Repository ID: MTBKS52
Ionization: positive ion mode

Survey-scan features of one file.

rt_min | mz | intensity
11.10 | 101.074 | 9.9e0
11.10 | 263.862 | 2.0e0
11.11 | 580.289 | 1.4e1
11.11 | 108.962 | 3.1e0
11.12 | 240.108 | 5.1e0
11.12 | 638.232 | 3.0e0
11.13 | 102.512 | 2.0e0
11.14 | 635.219 | 1.5e1
11.14 | 101.511 | 7.1e0
11.14 | 469.240 | 6.1e0
11.15 | 184.988 | 2.9e1
11.15 | 110.519 | 7.1e0
11.15 | 245.873 | 6.1e0
11.15 | 157.082 | 4.1e0
11.15 | 531.192 | 2.0e0
11.15 | 360.816 | 2.0e0
11.15 | 303.883 | 7.1e0
11.16 | 154.987 | 1.7e1
11.16 | 158.012 | 1.1e1
11.16 | 102.512 | 2.0e0
11.17 | 241.881 | 1.4e1
11.18 | 127.966 | 4.1e0
11.19 | 480.299 | 8.1e0
11.19 | 287.116 | 5.1e0
11.20 | 183.982 | 5.1e0
11.20 | 524.296 | 7.1e0
11.20 | 125.971 | 6.1e0
11.21 | 111.983 | 2.0e1
11.21 | 113.015 | 1.5e1
11.21 | 110.522 | 6.9e0
11.21 | 160.977 | 6.1e0
11.22 | 110.021 | 3.5e1
11.22 | 579.283 | 3.4e1
11.22 | 169.981 | 1.0e1
11.22 | 101.009 | 7.1e0
11.22 | 108.967 | 3.0e0
11.23 | 128.957 | 3.3e1
11.23 | 412.214 | 5.1e0
11.23 | 102.091 | 3.0e0
11.24 | 158.003 | 1.1e1
11.24 | 288.628 | 3.0e0
11.25 | 144.986 | 8.1e0
11.26 | 176.974 | 3.0e0
11.26 | 102.129 | 6.5e0
11.26 | 581.308 | 4.1e0
11.26 | 146.984 | 3.0e0
11.27 | 128.954 | 2.9e1
11.27 | 282.914 | 8.2e0
11.27 | 153.985 | 7.1e0
11.27 | 229.145 | 5.1e0
11.29 | 505.262 | 2.6e1
11.29 | 635.213 | 1.2e1
11.29 | 259.208 | 6.1e0
11.31 | 101.079 | 8.7e0
11.31 | 142.963 | 7.1e0
11.31 | 639.223 | 4.1e0
11.31 | 182.992 | 1.9e1
11.31 | 113.019 | 1.5e1
11.31 | 102.034 | 8.1e0
11.32 | 184.993 | 2.2e1
11.32 | 558.178 | 1.0e1
11.32 | 117.967 | 7.1e0
11.33 | 353.272 | 3.3e1
11.33 | 336.274 | 1.9e1
11.33 | 114.961 | 3.1e0
11.35 | 169.989 | 1.0e1
11.35 | 124.967 | 5.1e0
11.36 | 158.009 | 1.5e1
11.36 | 109.019 | 5.1e0
11.36 | 278.626 | 5.1e0
11.36 | 147.969 | 4.1e0
11.37 | 163.993 | 6.1e0
11.37 | 139.992 | 3.8e1
11.37 | 101.507 | 5.1e0
11.38 | 128.955 | 3.6e1
11.38 | 487.250 | 3.5e1
11.38 | 112.519 | 1.8e1
11.38 | 561.194 | 6.1e0
11.40 | 412.220 | 9.1e0
11.40 | 130.007 | 8.1e0
11.40 | 117.966 | 8.1e0
11.40 | 147.931 | 3.0e0
11.40 | 285.899 | 2.0e0
11.40 | 105.521 | 2.0e0
11.41 | 243.890 | 1.3e1
11.41 | 101.512 | 6.1e0
11.42 | 111.521 | 2.7e1
11.42 | 337.289 | 1.4e1
11.42 | 130.971 | 2.7e1
11.42 | 278.118 | 4.1e0
11.43 | 112.107 | 4.1e0
11.44 | 261.224 | 1.8e1
11.44 | 619.263 | 1.5e1
11.44 | 137.960 | 6.1e0
11.44 | 112.080 | 3.0e0
11.45 | 143.961 | 2.3e1
11.45 | 184.989 | 2.1e1
11.45 | 154.997 | 1.7e1
11.45 | 176.973 | 5.1e0
11.46 | 480.289 | 7.1e0
11.47 | 635.206 | 1.5e1
11.47 | 165.987 | 1.4e1
11.47 | 159.976 | 1.1e1
11.47 | 158.004 | 9.6e0
11.47 | 126.960 | 6.2e0
11.47 | 287.134 | 6.1e0
11.48 | 401.289 | 3.0e0
11.48 | 228.184 | 3.0e0
11.48 | 537.309 | 2.2e1
11.48 | 470.236 | 1.0e1
11.48 | 110.521 | 8.1e0
11.48 | 338.287 | 7.2e0
11.50 | 139.028 | 4.1e0
11.51 | 100.962 | 7.1e0
11.51 | 412.218 | 7.1e0
11.51 | 390.993 | 2.0e0
11.52 | 101.076 | 1.1e1
11.52 | 100.011 | 8.1e0
11.53 | 117.932 | 3.0e0
11.53 | 140.997 | 2.4e1
11.53 | 469.235 | 2.0e1
11.53 | 115.964 | 1.8e1
11.54 | 184.989 | 2.6e1
11.54 | 101.511 | 6.1e0
11.55 | 130.010 | 7.2e0
11.55 | 651.222 | 6.1e0
11.55 | 275.880 | 4.1e0
11.56 | 337.280 | 2.9e1
11.56 | 100.016 | 1.0e1
11.56 | 334.253 | 4.7e0
11.57 | 111.524 | 2.9e1
11.57 | 115.967 | 2.5e1
11.57 | 470.252 | 3.0e0
11.58 | 182.194 | 4.1e0
11.58 | 101.962 | 3.0e0
11.59 | 249.875 | 2.0e0
11.59 | 279.153 | 2.0e0
11.59 | 111.984 | 1.2e1
11.59 | 507.257 | 9.1e0
11.59 | 125.961 | 5.1e0
11.59 | 242.883 | 3.3e0
11.59 | 153.005 | 2.0e0
11.60 | 142.993 | 1.0e1
11.60 | 110.523 | 6.1e0
11.61 | 182.976 | 2.2e1
11.63 | 140.994 | 1.9e1
11.63 | 101.075 | 1.0e1
11.63 | 125.968 | 9.1e0
11.63 | 102.133 | 5.1e0
11.64 | 469.244 | 1.4e1
11.64 | 565.172 | 3.0e0
11.64 | 170.966 | 2.0e0
11.64 | 491.184 | 3.0e0
11.64 | 250.876 | 3.0e0
11.64 | 129.043 | 2.0e0
11.65 | 143.964 | 2.9e1
11.65 | 333.241 | 1.7e1
11.65 | 497.307 | 9.1e0
11.65 | 137.964 | 7.1e0
11.66 | 155.001 | 1.9e1
11.66 | 336.266 | 1.7e1
11.66 | 130.008 | 9.1e0
11.66 | 568.236 | 7.1e0
11.66 | 102.096 | 6.1e0
11.67 | 113.018 | 1.9e1
11.67 | 453.240 | 3.0e0
11.67 | 139.026 | 3.0e0
11.68 | 636.214 | 2.0e0
11.69 | 128.954 | 2.8e1
11.69 | 244.881 | 4.1e0
11.70 | 143.960 | 2.6e1
11.70 | 279.239 | 2.5e1
11.70 | 148.976 | 2.0e0
11.70 | 101.511 | 7.1e0
11.71 | 115.966 | 2.7e1
11.71 | 182.191 | 6.1e0
11.71 | 236.950 | 6.1e0
11.71 | 256.910 | 5.1e0
11.71 | 124.955 | 5.0e0
11.71 | 472.714 | 2.0e0
11.72 | 243.888 | 1.3e1
11.72 | 100.964 | 4.1e0
11.72 | 147.966 | 3.0e0
11.73 | 100.011 | 1.1e1
11.75 | 241.897 | 2.1e1
11.75 | 101.069 | 1.0e1
11.75 | 472.290 | 3.0e0
11.75 | 459.323 | 3.0e0
11.76 | 111.521 | 2.9e1
11.76 | 130.964 | 1.9e1
11.76 | 165.991 | 1.4e1
11.77 | 522.280 | 1.5e1
11.78 | 111.984 | 2.4e1
11.78 | 115.970 | 2.4e1
11.79 | 112.517 | 1.9e1
11.80 | 241.888 | 2.7e1
11.80 | 489.272 | 1.2e1
11.80 | 102.507 | 5.1e0
11.80 | 112.520 | 2.0e1
11.81 | 597.313 | 8.8e0
